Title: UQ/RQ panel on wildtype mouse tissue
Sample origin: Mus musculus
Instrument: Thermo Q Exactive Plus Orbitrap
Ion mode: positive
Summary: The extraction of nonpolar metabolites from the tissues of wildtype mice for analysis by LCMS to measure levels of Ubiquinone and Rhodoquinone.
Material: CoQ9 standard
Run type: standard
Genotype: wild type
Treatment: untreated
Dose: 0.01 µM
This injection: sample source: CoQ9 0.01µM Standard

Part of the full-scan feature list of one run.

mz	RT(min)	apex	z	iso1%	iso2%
722.5	10.08	9.3e3	-	-	-
702.4	10.08	8.6e3	-	-	-
758.6	10.09	4.9e4	-	-	-
790.6	10.09	1.8e4	-	-	-
605.5	10.09	1.6e4	-	-	-
625.5	10.10	1.2e4	-	-	-
604.5	10.11	9.2e3	-	-	-
762.6	10.12	3.3e4	-	-	-
909.5	10.12	2.8e4	-	-	-
790.6	10.12	1.9e4	-	-	-
605.5	10.12	1.4e4	-	-	-
758.6	10.12	5.1e4	-	-	-
611.2	10.13	1.4e4	-	-	-
647.5	10.14	1.5e4	-	-	-
605.5	10.14	1.4e4	-	-	-
651.5	10.14	1.1e4	-	-	-
603.5	10.15	2.2e4	-	-	-
790.6	10.15	2.0e4	-	-	-
909.5	10.16	2.6e4	-	-	-
601.5	10.16	2.0e4	-	-	-
625.5	10.16	1.2e4	-	-	-
629.5	10.17	3.9e4	-	-	-
758.6	10.17	5.2e4	-	-	-
625.5	10.17	8.8e3	-	-	-
605.5	10.18	1.4e4	-	-	-
603.5	10.19	2.4e4	-	-	-
758.6	10.19	5.1e4	-	-	-
663.5	10.19	3.8e4	-	-	-
801.7	10.20	2.2e4	-	-	-
790.6	10.20	2.2e4	-	-	-
604.5	10.20	1.1e4	-	-	-
605.5	10.22	1.3e4	-	-	-
762.6	10.22	3.6e4	-	-	-
909.5	10.22	2.6e4	-	-	-
630.6	10.22	1.6e4	-	-	-
625.5	10.22	1.1e4	-	-	-
909.5	10.23	2.5e4	-	-	-
610.2	10.23	2.4e4	-	-	-
790.6	10.24	1.7e4	-	-	-
647.5	10.24	2.4e4	-	-	-
603.5	10.25	1.9e4	1	42	-
651.5	10.25	1.2e4	-	-	-
840.6	10.25	9.4e3	-	-	-
625.5	10.26	1.0e4	-	-	-
605.5	10.26	1.3e4	-	-	-
790.6	10.27	2.1e4	-	-	-
763.6	10.27	1.5e4	-	-	-
604.5	10.28	9.5e3	-	-	-
909.5	10.28	2.8e4	-	-	-
605.5	10.29	1.3e4	-	-	-
758.2	10.29	1.5e4	-	-	-
625.5	10.29	1.2e4	1	60	-
612.2	10.29	1.1e4	-	-	-
610.2	10.30	2.4e4	-	-	-
605.5	10.30	1.3e4	-	-	-
790.6	10.30	1.9e4	-	-	-
604.5	10.30	9.7e3	-	-	-
909.5	10.30	2.3e4	-	-	-
611.2	10.30	1.4e4	-	-	-
605.5	10.32	1.3e4	-	-	-
663.5	10.33	4.8e4	-	-	-
604.5	10.33	9.6e3	-	-	-
605.5	10.34	1.1e4	-	-	-
758.6	10.34	4.6e4	-	-	-
625.5	10.34	9.7e3	-	-	-
790.6	10.34	2.2e4	-	-	-
611.2	10.34	1.4e4	-	-	-
603.5	10.35	1.9e4	-	-	-
761.6	10.35	5.2e4	-	-	-
909.5	10.35	2.4e4	-	-	-
605.5	10.35	1.3e4	-	-	-
612.2	10.35	1.2e4	-	-	-
664.5	10.35	2.9e4	-	-	-
625.5	10.36	1.1e4	-	-	-
603.5	10.37	2.4e4	-	-	-
605.5	10.37	1.6e4	-	-	-
838.6	10.37	1.2e4	1	37	-
790.6	10.37	1.9e4	-	-	-
680.5	10.37	8.5e3	-	-	-
663.5	10.38	5.0e4	-	-	-
909.5	10.38	2.3e4	-	-	-
610.2	10.39	2.0e4	-	-	-
603.5	10.39	2.0e4	-	-	-
625.5	10.39	1.0e4	-	-	-
610.2	10.41	2.0e4	-	-	-
612.2	10.41	1.1e4	-	-	-
605.5	10.41	1.3e4	-	-	-
625.5	10.41	1.1e4	-	-	-
663.5	10.42	4.9e4	1	65	-
909.5	10.42	2.3e4	-	-	-
758.6	10.42	5.1e4	-	-	-
603.5	10.42	1.9e4	-	-	-
651.5	10.42	1.2e4	-	-	-
909.5	10.43	2.4e4	-	-	-
625.5	10.43	1.0e4	-	-	-
766.5	10.45	1.1e4	-	-	-
625.5	10.45	8.5e3	-	-	-
790.6	10.45	2.2e4	-	-	-
761.6	10.45	5.4e4	-	-	-
620.4	10.46	1.4e4	-	-	-
663.5	10.46	4.6e4	-	-	-
605.5	10.46	1.3e4	-	-	-
761.6	10.47	5.2e4	-	-	-
790.6	10.47	2.0e4	-	-	-
909.5	10.48	2.1e4	-	-	-
605.5	10.48	1.2e4	-	-	-
625.5	10.49	9.9e3	-	-	-
612.2	10.49	1.2e4	-	-	-
603.5	10.50	1.9e4	-	-	-
909.5	10.50	2.2e4	-	-	-
625.5	10.50	1.1e4	-	-	-
603.5	10.51	1.6e4	-	-	-
761.6	10.52	5.2e4	-	-	-
758.6	10.52	4.7e4	-	-	-
663.5	10.52	5.2e4	-	-	-
909.5	10.52	2.1e4	-	-	-
625.5	10.52	1.3e4	-	-	-
611.2	10.53	1.5e4	-	-	-
603.5	10.53	1.7e4	1	49	-
625.5	10.54	9.2e3	-	-	-
790.6	10.56	1.9e4	-	-	-
603.5	10.56	1.7e4	-	-	-
605.5	10.56	1.1e4	-	-	-
625.5	10.57	8.6e3	-	-	-
647.5	10.58	3.0e4	1	50	21
758.6	10.58	4.8e4	-	-	-
790.6	10.58	1.8e4	-	-	-
603.5	10.59	1.7e4	1	42	-
629.5	10.60	3.2e4	-	-	-
766.5	10.60	1.2e4	-	-	-
605.5	10.60	1.0e4	-	-	-
909.5	10.61	2.2e4	-	-	-
761.6	10.61	5.4e4	-	-	-
758.6	10.62	4.5e4	-	-	-
648.5	10.62	1.6e4	-	-	-
651.5	10.63	1.0e4	-	-	-
790.6	10.63	1.8e4	-	-	-
605.5	10.63	1.0e4	-	-	-
648.5	10.64	1.3e4	-	-	-
625.5	10.64	9.7e3	-	-	-
605.5	10.65	1.1e4	-	-	-
625.5	10.65	9.7e3	-	-	-
647.5	10.65	3.4e4	-	-	-
603.5	10.66	2.1e4	-	-	-
602.5	10.66	8.6e3	-	-	-
909.5	10.67	2.4e4	-	-	-
768.6	10.67	8.7e3	-	-	-
625.5	10.67	1.0e4	-	-	-
790.6	10.68	2.0e4	-	-	-
758.6	10.68	5.1e4	-	-	-
605.5	10.68	1.2e4	-	-	-
680.5	10.69	1.1e4	-	-	-
862.6	10.70	9.2e3	-	-	-
909.5	10.71	1.9e4	-	-	-
603.5	10.71	1.7e4	-	-	-
605.5	10.71	1.1e4	-	-	-
625.5	10.71	1.0e4	-	-	-
758.6	10.71	4.2e4	-	-	-
758.6	10.72	4.5e4	-	-	-
612.2	10.72	1.2e4	-	-	-
664.5	10.73	3.5e4	-	-	-
680.5	10.73	1.2e4	-	-	-
605.5	10.73	1.0e4	-	-	-
686.2	10.74	1.5e4	-	-	-
647.5	10.74	3.4e4	1	49	-
604.5	10.74	9.6e3	-	-	-
761.6	10.75	5.4e4	1	58	-
625.5	10.75	1.0e4	-	-	-
605.5	10.75	1.1e4	-	-	-
909.5	10.78	2.1e4	-	-	-
603.5	10.78	1.7e4	-	-	-
644.5	10.78	9.5e3	-	-	-
790.6	10.78	1.9e4	-	-	-
603.5	10.79	1.5e4	-	-	-
605.5	10.79	1.1e4	-	-	-
836.5	10.79	4.9e4	-	-	-
758.6	10.80	4.6e4	-	-	-
610.2	10.80	2.3e4	-	-	-
760.2	10.80	1.2e4	-	-	-
909.5	10.80	2.0e4	-	-	-
625.5	10.80	8.8e3	-	-	-
836.5	10.81	5.1e4	-	-	-
605.5	10.81	1.0e4	-	-	-
790.6	10.82	1.8e4	-	-	-
840.6	10.82	9.1e3	-	-	-
605.5	10.82	9.4e3	-	-	-
909.5	10.83	1.9e4	-	-	-
758.6	10.84	4.5e4	-	-	-
663.5	10.85	5.2e4	-	-	-
836.5	10.87	4.7e4	-	-	-
758.6	10.87	4.3e4	-	-	-
625.5	10.87	1.1e4	-	-	-
647.5	10.88	3.3e4	1	49	-
761.6	10.88	4.8e4	-	-	-
909.5	10.89	1.9e4	-	-	-
603.5	10.89	1.8e4	-	-	-
605.5	10.89	1.1e4	-	-	-
838.6	10.90	1.1e4	-	-	-
625.5	10.90	9.6e3	-	-	-
790.6	10.92	1.9e4	-	-	-
625.5	10.92	9.3e3	-	-	-
909.5	10.93	1.6e4	-	-	-
605.5	10.93	9.1e3	-	-	-
663.5	10.93	4.6e4	-	-	-
647.5	10.94	3.1e4	1	50	17
943.5	10.94	1.8e4	-	-	-
758.6	10.95	3.9e4	-	-	-
945.5	10.95	1.4e4	1	68	-
625.5	10.95	9.1e3	-	-	-
663.5	10.97	5.3e4	-	-	-
603.5	10.97	1.8e4	-	-	-
605.5	10.97	9.9e3	-	-	-
944.5	10.97	1.6e4	-	-	-
910.5	10.99	9.5e3	-	-	-
663.5	11.00	5.3e4	-	-	-
761.6	11.00	4.6e4	-	-	-
603.5	11.01	1.5e4	-	-	-
909.5	11.01	1.7e4	-	-	-
758.6	11.03	4.3e4	-	-	-
909.5	11.04	1.7e4	-	-	-
790.6	11.04	1.8e4	-	-	-
758.6	11.05	4.0e4	-	-	-
909.5	11.05	1.9e4	-	-	-
603.5	11.05	1.4e4	-	-	-
605.5	11.05	9.7e3	1	55	-
625.5	11.06	9.3e3	-	-	-
758.6	11.07	4.3e4	-	-	-
603.5	11.07	1.8e4	1	47	-
761.6	11.09	5.0e4	-	-	-
605.5	11.09	1.1e4	-	-	-
647.5	11.09	3.0e4	-	-	-
926.5	11.09	9.0e3	-	-	-
628.5	11.10	5.4e4	-	-	-
909.5	11.10	1.9e4	-	-	-
758.6	11.10	4.5e4	-	-	-
648.5	11.10	1.6e4	1	36	-
603.5	11.11	1.8e4	-	-	-
605.5	11.13	1.0e4	-	-	-
625.5	11.13	8.7e3	-	-	-
603.5	11.13	1.6e4	-	-	-
610.2	11.14	2.2e4	-	-	-
801.7	11.14	1.8e4	-	-	-
817.7	11.15	1.2e4	-	-	-
758.6	11.15	4.4e4	-	-	-
605.5	11.16	9.0e3	-	-	-
625.5	11.16	9.2e3	1	49	-
758.6	11.16	4.2e4	-	-	-
603.5	11.17	1.6e4	1	37	-
603.5	11.19	1.4e4	-	-	-
909.5	11.19	2.0e4	-	-	-
625.5	11.19	1.1e4	-	-	-
836.5	11.20	5.0e4	-	-	-
603.5	11.20	1.5e4	-	-	-
758.6	11.20	4.4e4	-	-	-
664.5	11.21	3.8e4	-	-	-
647.5	11.21	2.9e4	-	-	-
605.5	11.21	1.1e4	1	39	-
603.5	11.22	1.7e4	-	-	-
838.6	11.22	8.6e3	-	-	-
603.5	11.23	1.6e4	-	-	-
909.5	11.25	1.8e4	-	-	-
625.5	11.25	9.7e3	-	-	-
758.6	11.27	4.2e4	-	-	-
620.4	11.29	1.4e4	-	-	-
625.5	11.29	9.4e3	-	-	-
836.5	11.29	4.7e4	-	-	-
605.5	11.29	9.6e3	-	-	-
603.5	11.30	1.6e4	-	-	-
610.2	11.30	2.0e4	-	-	-
605.5	11.30	9.9e3	-	-	-
648.5	11.31	1.4e4	-	-	-
909.5	11.31	1.9e4	-	-	-
625.5	11.32	8.6e3	-	-	-
647.5	11.32	3.1e4	-	-	-
758.6	11.32	4.4e4	-	-	-
836.5	11.32	4.6e4	-	-	-
909.5	11.33	1.6e4	-	-	-
605.5	11.34	9.6e3	-	-	-
790.6	11.34	1.8e4	-	-	-
909.5	11.34	1.9e4	-	-	-
625.5	11.34	9.2e3	-	-	-
605.5	11.36	8.9e3	-	-	-
761.6	11.36	4.9e4	-	-	-
605.5	11.37	9.6e3	-	-	-
605.5	11.39	1.1e4	-	-	-
909.5	11.39	1.8e4	-	-	-
758.6	11.40	4.6e4	-	-	-
603.5	11.40	1.8e4	-	-	-
605.5	11.41	1.0e4	-	-	-
605.5	11.44	8.7e3	-	-	-
758.6	11.44	4.2e4	-	-	-
909.5	11.44	1.9e4	-	-	-
625.5	11.45	1.0e4	-	-	-
909.5	11.45	1.9e4	-	-	-
605.5	11.46	9.6e3	-	-	-
817.7	11.47	1.0e4	-	-	-
